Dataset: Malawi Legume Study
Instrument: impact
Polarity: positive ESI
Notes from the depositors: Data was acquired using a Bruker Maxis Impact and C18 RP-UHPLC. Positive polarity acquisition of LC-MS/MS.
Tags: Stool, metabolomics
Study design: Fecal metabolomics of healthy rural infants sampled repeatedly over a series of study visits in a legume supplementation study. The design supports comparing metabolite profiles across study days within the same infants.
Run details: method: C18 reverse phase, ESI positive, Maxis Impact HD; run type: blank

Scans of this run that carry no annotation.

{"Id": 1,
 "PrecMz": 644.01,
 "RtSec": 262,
 "moz": [644.01, 641.00, 560.97, 616.93, 631.32, 133.09, 232.63, 234.13, 256.49, 582.93, 266.35, 324.19, 250.49, 264.00],
 "h": [100, 15, 15, 14, 12, 12, 11, 11, 11, 11, 11, 11, 10, 10]}

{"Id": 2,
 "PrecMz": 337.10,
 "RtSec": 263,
 "moz": [337.10, 331.22, 337.21, 232.45, 276.07, 220.05, 309.96, 261.15, 266.98, 306.50, 217.37, 142.98, 147.12, 161.11],
 "h": [100, 15, 12, 8, 7, 7, 7, 6, 6, 6, 5, 5, 5, 5]}

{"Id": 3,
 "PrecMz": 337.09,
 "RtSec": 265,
 "moz": [337.11, 337.20, 331.22, 282.39, 190.58, 293.00, 293.59, 329.01, 279.17, 314.58, 317.59, 302.52, 304.93, 337.02],
 "h": [100, 11, 11, 8, 7, 7, 6, 6, 6, 6, 6, 5, 5, 5]}

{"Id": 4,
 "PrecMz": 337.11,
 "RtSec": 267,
 "moz": [337.11, 257.68, 304.95, 335.18, 277.16, 133.03, 331.22, 255.55, 241.64, 222.49, 334.40, 136.92, 337.23, 231.06],
 "h": [100, 11, 11, 11, 10, 10, 9, 8, 8, 8, 8, 7, 7, 7]}

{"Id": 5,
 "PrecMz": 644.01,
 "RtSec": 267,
 "moz": [644.01, 643.93, 353.88, 610.86, 574.82, 319.09, 576.02, 372.75, 550.98, 448.97, 485.71, 641.53, 534.89, 344.06],
 "h": [100, 10, 8, 7, 7, 6, 6, 6, 5, 5, 5, 5, 5, 5]}

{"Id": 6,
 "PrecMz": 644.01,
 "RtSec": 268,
 "moz": [644.01, 598.95, 564.45, 262.95, 188.49, 302.42, 564.34, 581.98, 315.10, 627.58, 474.06, 161.09, 317.07, 638.62],
 "h": [100, 9, 9, 8, 8, 8, 8, 8, 8, 8, 8, 7, 7, 7]}

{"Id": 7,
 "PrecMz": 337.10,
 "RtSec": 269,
 "moz": [337.10, 261.57, 331.22, 337.21, 270.50, 278.09, 332.22, 228.91, 291.03, 230.91, 278.99, 162.92, 312.98, 309.90],
 "h": [100, 11, 11, 9, 8, 8, 8, 7, 7, 7, 7, 7, 6, 6]}

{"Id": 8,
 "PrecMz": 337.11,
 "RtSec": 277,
 "moz": [337.11, 313.54, 336.89, 199.09, 253.95, 303.00, 324.10, 246.94, 288.48, 331.21, 335.15, 124.08, 240.10, 89.07],
 "h": [100, 10, 10, 9, 9, 9, 9, 8, 8, 8, 8, 8, 8, 7]}

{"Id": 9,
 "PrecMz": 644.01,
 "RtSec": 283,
 "moz": [644.01, 643.90, 196.04, 394.13, 622.67, 394.09, 394.97, 583.58, 624.00, 140.07, 558.99, 227.02, 305.01, 553.07],
 "h": [100, 13, 12, 12, 10, 9, 9, 9, 8, 7, 7, 7, 7, 7]}

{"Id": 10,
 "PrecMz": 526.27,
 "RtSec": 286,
 "moz": [341.31, 421.28, 508.31, 470.47, 342.31, 106.06, 526.31, 413.71, 195.04, 526.27, 307.35, 444.84, 155.01, 424.84],
 "h": [100, 34, 29, 17, 16, 14, 14, 13, 12, 12, 11, 11, 11, 11]}

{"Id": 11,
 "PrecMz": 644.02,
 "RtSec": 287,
 "moz": [644.01, 641.00, 207.80, 476.33, 614.57, 306.13, 331.08, 643.71, 557.00, 362.92, 281.95, 327.22, 511.17, 598.37],
 "h": [100, 14, 10, 10, 9, 8, 8, 8, 8, 8, 7, 7, 7, 7]}

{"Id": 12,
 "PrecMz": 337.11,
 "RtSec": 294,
 "moz": [337.11, 313.20, 177.02, 317.03, 330.94, 331.22, 337.21, 317.10, 335.30, 290.00, 96.09, 289.02, 289.97, 304.46],
 "h": [100, 11, 10, 9, 9, 9, 9, 8, 8, 8, 7, 7, 7, 7]}
